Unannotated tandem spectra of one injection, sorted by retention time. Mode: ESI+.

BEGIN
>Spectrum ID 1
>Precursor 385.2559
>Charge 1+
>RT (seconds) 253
ProductMz	Relative
69.9264	0.02
80.1117	0.02
86.0962	0.02
147.9090	0.02
385.2558	1.00
END

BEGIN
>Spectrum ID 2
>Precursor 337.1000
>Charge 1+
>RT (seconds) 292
ProductMz	Relative
57.0034	0.77
110.0783	0.81
136.8553	1.00
170.9669	0.94
334.7828	0.96
END

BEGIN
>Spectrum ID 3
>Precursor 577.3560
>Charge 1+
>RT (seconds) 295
ProductMz	Relative
72.0813	0.04
84.0811	0.03
86.0968	0.11
110.0711	0.03
120.0810	0.03
266.1394	0.02
371.0772	0.02
505.3355	0.73
506.3387	0.11
577.3579	1.00
END

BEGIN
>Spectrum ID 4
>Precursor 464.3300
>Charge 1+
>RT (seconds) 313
ProductMz	Relative
95.0856	0.05
107.0106	0.10
107.0865	0.06
126.0223	0.13
156.1591	0.06
160.9126	0.06
161.1152	0.07
206.0025	0.06
321.2424	0.27
405.2625	1.00
END

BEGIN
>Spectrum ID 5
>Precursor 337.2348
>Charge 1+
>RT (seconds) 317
ProductMz	Relative
161.1298	0.01
192.1037	0.01
193.8318	0.01
255.0436	0.01
337.2352	1.00
END

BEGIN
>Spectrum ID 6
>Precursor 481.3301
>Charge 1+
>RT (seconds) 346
ProductMz	Relative
60.9898	0.04
86.0965	0.06
126.0223	0.05
184.0737	0.53
313.2133	0.07
397.2748	0.10
435.4096	0.05
469.7496	0.05
481.3327	1.00
END

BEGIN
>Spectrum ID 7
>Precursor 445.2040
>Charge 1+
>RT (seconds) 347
ProductMz	Relative
71.0251	0.03
86.0962	0.04
276.6972	0.04
425.1807	0.34
427.1927	0.04
443.1863	0.08
445.2048	1.00
END

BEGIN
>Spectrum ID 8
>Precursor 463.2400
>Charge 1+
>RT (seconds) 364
ProductMz	Relative
93.0697	0.05
126.0223	0.24
176.9926	0.80
195.0033	0.26
251.0293	0.82
337.2538	0.08
371.1970	0.10
399.6768	0.06
463.2437	1.00
END

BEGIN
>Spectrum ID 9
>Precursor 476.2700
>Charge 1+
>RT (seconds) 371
ProductMz	Relative
120.9663	0.11
145.9984	0.06
176.9930	0.06
195.0034	0.08
313.2747	0.42
352.8443	0.05
415.2237	0.35
433.2333	1.00
434.2350	0.10
476.2768	0.17
END

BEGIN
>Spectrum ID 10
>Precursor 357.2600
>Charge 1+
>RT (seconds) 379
ProductMz	Relative
56.9652	0.04
64.9960	0.04
98.9562	0.04
134.9437	0.05
286.1756	0.05
317.1793	0.30
335.1898	0.78
357.2624	1.00
END

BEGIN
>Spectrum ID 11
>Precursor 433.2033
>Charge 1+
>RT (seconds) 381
ProductMz	Relative
136.9312	0.14
154.9420	0.37
172.9527	0.92
190.9633	0.25
192.9575	0.10
210.9687	0.13
228.9797	0.08
405.1614	0.07
415.1929	0.10
433.2035	1.00
END

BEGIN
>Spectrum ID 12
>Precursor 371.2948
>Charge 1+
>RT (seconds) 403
ProductMz	Relative
81.0703	1.00
95.0858	0.62
109.1014	0.71
121.1012	0.53
135.1171	0.70
147.1171	0.66
149.1330	0.58
161.1330	0.77
215.1806	0.66
339.2694	0.65
END

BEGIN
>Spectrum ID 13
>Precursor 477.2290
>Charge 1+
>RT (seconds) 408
ProductMz	Relative
136.9314	0.13
137.0002	0.12
154.9420	0.46
155.0109	0.18
172.9527	0.84
190.9630	0.24
210.9682	0.46
228.9787	0.45
459.2195	0.12
477.2291	1.00
END

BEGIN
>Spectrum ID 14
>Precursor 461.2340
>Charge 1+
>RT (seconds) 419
ProductMz	Relative
136.9313	0.14
154.9420	0.34
172.9527	1.00
190.9631	0.25
192.9574	0.04
210.9686	0.14
212.9844	0.05
228.9783	0.12
443.2238	0.25
461.2350	0.90
END

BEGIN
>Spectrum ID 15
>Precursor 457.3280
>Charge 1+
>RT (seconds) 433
ProductMz	Relative
115.0367	0.14
121.9049	0.03
133.1122	0.04
155.8189	0.04
201.2290	0.04
321.2766	0.29
322.2806	0.05
367.8032	0.05
457.3293	1.00
END

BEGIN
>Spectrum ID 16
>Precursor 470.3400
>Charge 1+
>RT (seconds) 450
ProductMz	Relative
98.9845	0.03
155.0108	0.06
186.9676	0.03
288.8914	0.03
321.2774	0.44
372.6852	0.03
432.4894	0.03
470.3370	1.00
END

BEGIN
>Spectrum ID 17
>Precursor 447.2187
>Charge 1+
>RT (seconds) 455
ProductMz	Relative
50.9133	0.05
95.0849	0.07
116.9549	0.07
168.9582	0.28
172.9530	0.08
183.0416	0.27
184.0740	0.39
186.9686	1.00
204.9784	0.33
END

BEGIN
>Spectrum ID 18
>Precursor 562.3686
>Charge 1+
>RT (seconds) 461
ProductMz	Relative
55.9350	0.36
72.9374	0.27
90.9478	0.27
151.9768	0.32
238.0656	0.23
251.0737	0.27
252.0815	0.25
256.0758	0.35
306.1288	0.46
308.1441	1.00
END

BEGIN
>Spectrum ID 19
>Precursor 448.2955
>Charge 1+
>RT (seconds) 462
ProductMz	Relative
155.0103	0.23
168.9577	0.11
183.0420	0.33
184.0733	0.25
186.9683	0.86
204.9787	0.21
224.9829	0.07
299.2353	0.63
433.2012	0.08
448.2942	1.00
END

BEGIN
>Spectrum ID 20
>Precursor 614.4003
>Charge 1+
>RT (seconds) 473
ProductMz	Relative
55.9349	0.10
90.9479	0.09
165.9718	0.10
275.0734	0.12
277.0887	0.11
278.0956	0.16
295.0997	0.08
332.1440	0.14
334.1595	1.00
335.1626	0.13
END

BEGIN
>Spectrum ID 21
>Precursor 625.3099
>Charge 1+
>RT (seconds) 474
ProductMz	Relative
147.9630	0.04
233.7302	0.05
269.0167	1.00
297.2358	0.05
331.1723	0.06
345.1530	0.07
347.1676	0.07
463.2202	0.62
622.0343	0.05
625.3045	0.18
END

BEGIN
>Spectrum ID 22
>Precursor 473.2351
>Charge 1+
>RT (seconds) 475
ProductMz	Relative
90.9768	0.23
154.9419	0.05
168.9578	0.20
172.9528	0.06
186.9682	1.00
204.9793	0.28
441.2071	0.06
443.1687	0.05
459.2169	0.06
473.2302	0.13
END

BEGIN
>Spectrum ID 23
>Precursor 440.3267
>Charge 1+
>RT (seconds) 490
ProductMz	Relative
73.8811	0.02
84.9109	0.01
113.8699	0.02
158.0343	0.19
165.2102	0.02
212.8892	0.02
305.2807	0.09
353.2411	0.02
389.8519	0.02
440.3264	1.00
END

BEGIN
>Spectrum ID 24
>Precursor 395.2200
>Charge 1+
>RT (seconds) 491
ProductMz	Relative
116.9722	0.39
131.0003	0.31
158.9956	0.52
173.0107	0.50
174.9902	0.83
177.0058	0.50
189.0060	0.96
313.1677	0.42
331.1789	1.00
349.1880	0.53
END

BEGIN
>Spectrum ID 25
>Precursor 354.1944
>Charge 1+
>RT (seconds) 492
ProductMz	Relative
116.9723	0.39
116.9847	0.42
131.0005	0.38
143.0003	0.30
158.9953	0.34
173.0110	0.66
174.9903	1.00
177.0063	0.48
189.0057	0.95
331.1790	0.33
END

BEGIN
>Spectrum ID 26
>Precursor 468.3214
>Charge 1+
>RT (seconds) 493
ProductMz	Relative
83.0947	0.02
172.0496	0.09
184.0737	0.14
235.1600	0.02
319.2595	0.21
359.1178	0.02
360.9630	0.02
468.3216	1.00
END

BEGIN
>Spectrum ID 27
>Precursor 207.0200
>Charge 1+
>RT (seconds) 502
ProductMz	Relative
115.9643	1.00
116.9729	0.05
124.0872	0.05
133.9748	0.35
148.0869	0.03
156.9911	0.03
165.1138	0.07
165.9910	0.05
166.0981	0.02
184.0018	0.11
END

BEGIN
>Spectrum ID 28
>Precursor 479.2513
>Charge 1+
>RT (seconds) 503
ProductMz	Relative
62.9822	0.45
124.9376	0.28
147.8150	0.07
156.9644	0.30
196.9961	0.08
292.9427	0.07
303.0040	0.07
340.8838	0.07
447.2252	0.74
479.2509	1.00
END

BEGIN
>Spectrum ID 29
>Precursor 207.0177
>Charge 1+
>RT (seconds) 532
ProductMz	Relative
113.9640	0.03
115.9643	1.00
116.9727	0.05
124.0873	0.03
133.9748	0.33
148.0868	0.03
156.9909	0.03
165.1136	0.06
165.9912	0.07
184.0020	0.10
END

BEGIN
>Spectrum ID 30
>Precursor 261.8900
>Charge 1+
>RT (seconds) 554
ProductMz	Relative
58.0657	0.98
66.0200	0.80
112.1128	0.70
189.0912	1.00
END

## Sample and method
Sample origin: Mus musculus
Acquired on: Q Exactive
Study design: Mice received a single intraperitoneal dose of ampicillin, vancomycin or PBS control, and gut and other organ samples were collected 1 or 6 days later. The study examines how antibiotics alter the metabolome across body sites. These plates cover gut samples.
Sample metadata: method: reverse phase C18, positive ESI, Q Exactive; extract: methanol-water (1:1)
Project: ABX 3D Mouse Plates 1-16
Repository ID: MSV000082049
